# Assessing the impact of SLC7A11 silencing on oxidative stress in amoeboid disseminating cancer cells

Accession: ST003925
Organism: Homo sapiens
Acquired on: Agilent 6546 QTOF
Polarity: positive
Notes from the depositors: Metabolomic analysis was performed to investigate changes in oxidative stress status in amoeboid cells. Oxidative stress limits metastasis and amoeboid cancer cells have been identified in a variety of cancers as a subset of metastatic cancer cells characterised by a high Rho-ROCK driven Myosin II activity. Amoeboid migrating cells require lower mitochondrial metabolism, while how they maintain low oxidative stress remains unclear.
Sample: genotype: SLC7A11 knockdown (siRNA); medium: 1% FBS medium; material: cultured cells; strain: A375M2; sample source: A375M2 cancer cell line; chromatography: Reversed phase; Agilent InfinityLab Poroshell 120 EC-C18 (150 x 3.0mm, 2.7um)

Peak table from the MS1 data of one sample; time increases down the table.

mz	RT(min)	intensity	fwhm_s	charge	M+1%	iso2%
309.082	16.17	9.2e3	6	-	-	-
389.281	16.19	5.8e3	6	-	-	-
337.123	16.21	9.0e3	8	-	-	-
278.254	16.22	8.1e3	15	-	-	-
418.877	16.22	5.1e3	88	-	-	-
538.248	16.24	1.8e4	6	1	28	-
270.277	16.24	1.7e4	7	1	24	-
455.222	16.27	2.3e4	9	1	30	-
380.324	16.27	5.4e3	5	-	-	-
271.186	16.29	2.2e4	7	1	14	-
317.151	16.29	1.5e4	6	1	20	-
486.163	16.29	1.3e4	5	1	29	-
628.197	16.29	7.5e3	6	-	-	-
283.272	16.29	5.1e3	5	-	-	-
342.371	16.31	1.6e4	5	1	30	-
310.157	16.34	1.2e4	6	1	28	-
417.279	16.34	6.3e3	14	1	25	-
249.155	16.34	5.3e3	85	-	-	-
340.355	16.36	1.4e4	6	1	30	-
302.303	16.36	7.9e3	7	-	-	-
348.323	16.36	6.7e3	6	-	-	-
355.330	16.39	2.4e4	7	1	28	-
338.127	16.39	9.1e3	7	1	22	-
369.345	16.39	8.1e3	7	1	38	-
329.314	16.39	8.0e3	7	-	-	-
649.628	16.39	6.1e3	36	-	-	-
390.307	16.41	1.9e4	6	1	29	-
351.298	16.41	9.8e3	5	1	20	-
104.106	16.41	8.7e3	37	-	-	-
323.267	16.41	6.5e3	4	-	-	-
353.148	16.41	5.6e3	7	-	-	-
268.262	16.41	5.2e3	6	-	-	-
331.167	16.41	5.1e3	5	-	-	-
277.178	16.43	2.2e4	6	1	18	-
339.152	16.43	2.1e4	6	1	23	-
262.142	16.43	7.4e3	6	-	-	-
333.135	16.43	6.0e3	6	-	-	-
342.371	16.44	1.3e4	6	-	-	-
310.131	16.44	1.0e4	8	1	27	-
545.337	16.44	8.9e3	29	-	-	-
313.319	16.44	6.8e3	10	-	-	-
325.102	16.44	6.0e3	6	-	-	-
258.277	16.44	5.5e3	8	-	-	-
244.262	16.46	6.3e3	6	-	-	-
627.646	16.48	6.8e3	98	-	-	-
648.223	16.48	6.8e3	7	-	-	-
107.085	16.48	6.4e3	8	-	-	-
301.253	16.53	1.1e4	7	1	23	-
409.144	16.53	1.0e4	12	-	-	-
437.232	16.53	5.4e3	66	-	-	-
523.355	16.54	1.2e4	31	-	-	-
272.293	16.54	8.3e3	6	-	-	-
282.277	16.59	8.0e3	5	-	-	-
118.085	16.59	7.6e3	22	-	-	-
773.269	16.59	7.2e3	25	1	48	-
217.103	16.61	6.9e3	82	-	-	-
437.190	16.61	6.3e3	6	-	-	-
482.392	16.63	2.5e4	13	1	38	-
453.164	16.63	5.3e3	5	-	-	-
419.236	16.63	5.3e3	8	-	-	-
648.224	16.63	5.1e3	7	-	-	-
342.371	16.64	2.0e4	5	1	22	-
504.374	16.64	1.4e4	12	1	42	-
489.301	16.64	1.0e4	11	-	-	-
286.309	16.64	7.4e3	6	-	-	-
327.118	16.64	7.3e3	10	-	-	-
769.299	16.68	1.0e4	10	1	27	24
323.304	16.69	5.2e3	5	-	-	-
447.123	16.71	7.3e3	6	-	-	-
268.272	16.71	6.3e3	6	-	-	-
321.324	16.71	5.5e3	5	-	-	-
270.277	16.73	2.0e4	6	1	22	-
114.091	16.73	1.1e4	6	-	-	-
226.252	16.73	7.4e3	6	-	-	-
348.324	16.74	8.1e3	5	-	-	-
299.181	16.76	1.2e4	7	-	-	-
464.381	16.76	7.8e3	12	-	-	-
628.198	16.76	6.1e3	7	-	-	-
393.207	16.76	5.2e3	24	-	-	-
242.915	16.78	1.2e4	210	-	-	-
335.217	16.79	5.3e3	18	-	-	-
267.278	16.81	6.0e3	7	-	-	-
619.195	16.81	5.1e3	6	-	-	-
316.319	16.83	2.2e4	4	1	20	-
282.277	16.83	1.6e4	6	1	26	-
369.345	16.83	1.3e4	5	1	39	-
569.360	16.83	1.0e4	33	1	36	32
445.181	16.83	8.7e3	5	1	22	-
300.288	16.83	8.2e3	4	-	-	-
383.180	16.83	7.9e3	4	-	-	-
355.329	16.83	6.1e3	4	-	-	-
372.363	16.83	5.5e3	41	-	-	-
419.156	16.84	1.9e4	4	-	-	-
539.393	16.84	6.9e3	44	1	29	-
346.308	16.84	6.8e3	5	-	-	-
272.293	16.84	5.3e3	5	-	-	-
228.267	16.86	1.3e4	8	-	-	-
237.111	16.88	2.5e4	6	1	14	-
209.116	16.88	2.3e4	6	1	15	-
515.279	16.88	1.9e4	25	1	33	-
